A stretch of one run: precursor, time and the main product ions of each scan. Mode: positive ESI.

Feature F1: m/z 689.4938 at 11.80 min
strong (>30%): 689.4929
weak (<5%): 102.0634 111.0736 133.0837 177.0988 206.7737 212.9791 232.1217 239.1516 264.0456 318.2676 328.1518 331.1725 334.8833 341.7935 344.8984 361.8765 366.8812 405.0695 408.0434 439.3337 447.5251 484.4055 541.5081 592.1320 617.4817 642.3246 654.5540

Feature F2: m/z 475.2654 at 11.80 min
strong (>30%): 251.0375 307.0980 341.2936 363.1614 475.2642
medium (5-30%): 50.0619 95.0804 97.0970 116.9652 134.9765 151.0107 169.0212 190.0153 209.0134 219.0939 252.0441 308.1043 339.2793 340.2833 340.9268 341.9747 342.2882 364.1653 365.2976 371.2114 381.2899 473.2496 473.3423

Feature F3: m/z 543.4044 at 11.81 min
strong (>30%): 543.4032
weak (<5%): 109.0613 110.0203 149.1260 161.1285 184.8801 210.9227 213.0023 213.2055 214.9417 242.8979 263.1936 263.7485 270.0646 282.9845 301.1254 331.7877 333.1759 347.1798 405.1776 420.9851 429.0579 460.1565 468.3495 489.0231 489.4364 497.2622 527.8392

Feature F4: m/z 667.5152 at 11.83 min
strong (>30%): 622.0073
medium (5-30%): 133.0834 135.1024 136.0589 161.0410 166.0845 169.1868 175.1237 177.1037 190.1176 210.1152 213.2169 239.0360 275.0606 301.2620 355.8948 359.0141 385.2430 411.9375 418.0722 434.3009 517.1871 524.8868 531.1810 557.4833 563.4502 623.0150 624.0196

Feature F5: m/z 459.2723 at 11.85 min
strong (>30%): 165.0860 459.2757
medium (5-30%): 94.9883 110.1090 112.9956 134.9784 140.8918 141.0193 147.0665 161.0165 175.0090 191.0030 217.0120 227.0880 242.9529 290.1611 292.9000 295.1974 299.0572 327.2855 340.8420 356.1327 365.2927 367.3195 421.1261 427.2646 429.2459 457.2532

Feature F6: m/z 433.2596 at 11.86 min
strong (>30%): 112.9972 169.0223
medium (5-30%): 95.0929 139.0106 140.9839 170.0235 174.8986 205.0301 245.0674 367.1855 431.2460 433.2642
weak (<5%): 105.0703 109.0988 119.0804 130.8768 131.0701 153.9329 157.0261 184.9819 190.0007 191.0062 250.9524 251.0311 251.1350 252.8768 393.2630 431.3584

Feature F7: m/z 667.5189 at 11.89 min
strong (>30%): 622.0142
medium (5-30%): 101.0749 113.1298 132.9750 144.0762 169.1915 170.9960 171.0246 171.1052 191.1203 197.2154 207.0217 239.2310 281.0547 288.8528 299.8227 323.1477 336.2268 339.6726 365.2041 368.7148 379.0884 380.8436 430.2119 437.3075 558.0120 623.0272 624.0134

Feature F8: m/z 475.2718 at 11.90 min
strong (>30%): 251.0399 307.1031 363.1617 475.2652
medium (5-30%): 112.9970 134.9780 147.1150 165.1289 169.0211 176.9924 209.0151 252.0440 264.9376 268.2773 273.1602 307.1498 308.1076 308.9224 341.2972 364.1653 366.7065 370.7523 379.2772 381.2900 391.1105 395.7589 443.2383 473.2591

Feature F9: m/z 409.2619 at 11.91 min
strong (>30%): 112.9979 169.0210
medium (5-30%): 94.9844 98.9790 107.0809 111.1124 117.0676 130.9953 133.0806 135.1200 136.9957 142.0790 147.1150 150.9432 158.9939 159.1181 169.0475 174.9860 206.9619 208.9886 240.8387 245.0679 251.0441 251.0662 281.0750 281.1716 303.7872 343.2247

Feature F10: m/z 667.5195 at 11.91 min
strong (>30%): 622.0164
medium (5-30%): 107.0480 133.0852 145.1159 158.9577 169.1940 188.0961 191.0299 195.1064 213.2209 299.1212 311.0747 329.2330 331.8748 349.0084 357.2032 358.2935 381.1195 389.3004 420.7819 475.9782 478.9709 507.2797 524.0525 539.9879 590.9542 605.5003 623.0202

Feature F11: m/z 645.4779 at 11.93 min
strong (>30%): 645.4788
weak (<5%): 139.0300 144.0670 184.0674 199.0891 232.0614 253.1183 258.9834 266.1530 285.7640 318.0169 327.1454 338.1479 341.0894 342.9057 343.9589 348.8979 398.7988 420.9217 426.8927 433.9486 475.2729 500.1743 506.2967 540.8036 582.4484 636.8492 637.1954

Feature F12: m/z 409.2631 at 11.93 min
strong (>30%): 112.9973 169.0216
medium (5-30%): 98.9858 109.0953 128.9629 135.9790 144.9942 173.9989 180.1057 184.9773 186.9669 196.9465 211.0285 224.9434 226.1017 227.0471 227.0681 229.0703 233.9000 247.0797 263.2360 263.8071 277.0843 285.9622 306.3329 319.2481 407.2545 407.2866

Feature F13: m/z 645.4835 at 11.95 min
strong (>30%): 645.4849
weak (<5%): 133.0882 140.0127 144.0732 149.0325 158.1287 165.0798 173.1206 184.0098 191.0844 199.9923 232.1272 242.0308 242.9563 251.8099 262.0015 294.8566 318.8908 320.1823 324.8013 329.1973 368.8723 475.2341 480.5092 488.0549 525.5844 576.4440 642.4153

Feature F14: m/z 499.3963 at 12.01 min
strong (>30%): 499.3945
medium (5-30%): 497.2724
weak (<5%): 48.0752 112.9980 117.0914 121.1001 129.1028 153.1309 169.0246 170.0392 173.0461 181.0624 184.0695 214.8319 222.9899 234.1564 234.8931 273.1689 313.0016 324.1200 333.1891 369.3396 377.0518 413.1514 433.2400 451.3613 465.2332 465.3234

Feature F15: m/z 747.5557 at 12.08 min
strong (>30%): 747.5575
medium (5-30%): 425.2804
weak (<5%): 97.0648 101.0730 144.0815 168.0776 175.0444 184.0727 207.0147 229.0232 237.1071 242.9647 266.9625 268.9689 280.9740 339.1232 383.2917 407.2705 427.1014 427.2986 449.2256 449.2773 454.0385 486.3214 605.6251 671.6496 707.2319 743.5861

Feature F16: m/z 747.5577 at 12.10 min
strong (>30%): 747.5553
medium (5-30%): 425.2838 481.3092
weak (<5%): 98.9539 130.0418 147.0601 161.0427 169.1901 181.0464 193.1578 197.2206 217.0841 249.0961 274.2311 286.9842 325.0117 354.7801 407.2784 426.2840 434.2129 479.4286 482.3033 532.3546 549.0399 575.0797 691.3021 744.5504 745.5548

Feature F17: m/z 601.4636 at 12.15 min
strong (>30%): 601.4611
weak (<5%): 144.0793 147.0793 164.1629 174.9812 184.8912 201.1226 228.9358 228.9779 238.0168 253.0466 263.8923 272.8961 293.0832 321.2404 330.1996 341.3081 357.0900 391.3344 483.8781 487.9312 497.2585 511.2101 519.9391 568.3589 574.2741 591.6522 597.5558

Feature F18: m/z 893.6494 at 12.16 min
strong (>30%): 893.6522
medium (5-30%): 341.3027 459.2820
weak (<5%): 123.1119 124.0821 139.0347 157.1416 169.1952 221.1355 280.9805 319.1647 342.3112 350.8670 384.1988 435.2964 457.2650 460.2987 497.2574 511.3090 542.2930 565.1600 581.1780 614.1958 614.2993 624.2570 841.9807 868.6047 891.0328

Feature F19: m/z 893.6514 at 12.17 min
strong (>30%): 893.6502
medium (5-30%): 136.0833 169.0272
weak (<5%): 85.9040 113.0004 134.0895 184.0759 187.0462 191.7706 201.1198 221.1356 253.2870 267.2710 341.2982 342.3099 453.1704 459.1852 459.2857 461.2855 497.2635 497.4747 505.2681 519.8303 536.5361 597.3907 607.1421 839.7904 851.4025

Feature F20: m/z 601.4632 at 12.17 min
strong (>30%): 601.4630
weak (<5%): 166.0888 184.0759 188.9841 190.1198 204.1841 209.0329 215.1116 235.1368 236.8652 247.1026 253.0720 280.2713 301.1466 328.2340 340.9266 357.0713 365.7930 393.8077 401.0117 459.1267 463.2332 466.6882 491.0448 545.2364 557.5212 562.2010 584.0712

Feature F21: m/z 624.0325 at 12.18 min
strong (>30%): 622.0291
medium (5-30%): 477.9874 540.0055
weak (<5%): 393.9697 558.0145

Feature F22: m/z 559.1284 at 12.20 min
strong (>30%): 557.4351 559.1300
medium (5-30%): 97.0119 181.0543 184.9101 184.9317 207.0308 223.0608 225.0439 226.0425 250.1762 252.9170 262.9567 267.0045 267.9952 294.9851 299.0665 301.0547 329.0300 356.0693 357.0644 358.0712 461.1903 474.2717
weak (<5%): 231.0520 280.9705 303.1283 555.7531

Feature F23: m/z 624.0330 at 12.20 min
strong (>30%): 622.0286
medium (5-30%): 477.9875 540.0043
weak (<5%): 393.9705 455.9850 475.9918 558.0156

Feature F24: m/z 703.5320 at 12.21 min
strong (>30%): 703.5306
medium (5-30%): 338.1851 339.1923
weak (<5%): 101.9521 113.0001 139.0300 160.0755 175.0943 179.0965 184.0712 197.0084 206.0604 210.1062 216.1390 235.7956 237.1405 260.2528 265.2599 268.9015 336.1778 337.2185 341.1977 347.2127 359.2116 365.8348 382.2881 645.0778 699.6239

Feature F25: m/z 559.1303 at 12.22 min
strong (>30%): 559.1301
medium (5-30%): 223.0622 224.0631 225.0557 287.0075 299.0620 300.0602 301.0634 357.0658 557.4370
weak (<5%): 124.0836 207.0276 226.0421 227.0448 268.9984 281.0501 282.0478 283.0494 284.0470 285.0078 286.0114 302.0568 303.0581 355.0670 356.0659 359.0662 373.0934 374.1008

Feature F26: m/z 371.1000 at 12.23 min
strong (>30%): 266.9976 285.0083 299.0615
medium (5-30%): 133.0236 149.0440 161.9571 194.0067 201.0043 207.0267 215.0067 225.0492 229.7546 241.1644 250.9730 252.9645 257.1612 267.9982 268.9807 281.0462 283.0343 284.0309 286.0118 287.0030 300.0616 301.0623 302.0530 306.8079 355.0678

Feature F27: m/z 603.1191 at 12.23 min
strong (>30%): 601.4612 603.1184
weak (<5%): 126.0561 150.0448 185.0534 233.1175 243.9071 254.1324 264.0546 272.9684 275.8364 322.9686 323.2723 327.2300 346.9758 401.9856 402.9825 420.9995 422.0019 425.8205 438.1316 481.0663 492.0528 497.6742 505.3530 575.2511 600.4359 601.1277

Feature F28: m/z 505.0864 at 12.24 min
strong (>30%): 400.9810 418.9928
medium (5-30%): 107.0850 140.9940 147.0642 149.0434 150.0180 151.0472 159.0084 162.9122 162.9680 167.0534 169.0265 175.2101 199.0504 218.9359 254.1451 315.7400 376.0025 384.9484 395.3552 400.1643 401.9883 420.9944 421.9926 423.7802 502.3474 503.3112

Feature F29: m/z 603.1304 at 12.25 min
strong (>30%): 601.4739 603.1309
medium (5-30%): 124.0911 144.0769 161.0482 318.7375 402.9861 403.9941 420.9959 495.3536
weak (<5%): 109.0625 117.9620 122.0579 165.0892 174.9897 235.9017 264.0716 277.0114 320.1764 357.7994 359.0375 367.2231 438.2770 479.1762 534.8943 600.5104 601.3623 601.5554

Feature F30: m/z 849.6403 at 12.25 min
strong (>30%): 849.6414
weak (<5%): 139.1146 146.9157 169.0303 215.1856 234.0816 252.1415 260.1743 301.2783 328.1140 348.8992 364.8082 427.6598 448.8055 475.2881 478.1107 508.0157 595.0768 661.6263 662.6284 663.3420 704.6144 746.3610 776.4613 796.0753 807.5633 819.4124 847.4559

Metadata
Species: Homo sapiens
Mass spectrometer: maXis
Sample: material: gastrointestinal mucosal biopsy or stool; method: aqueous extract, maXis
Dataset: Human dataset
MassIVE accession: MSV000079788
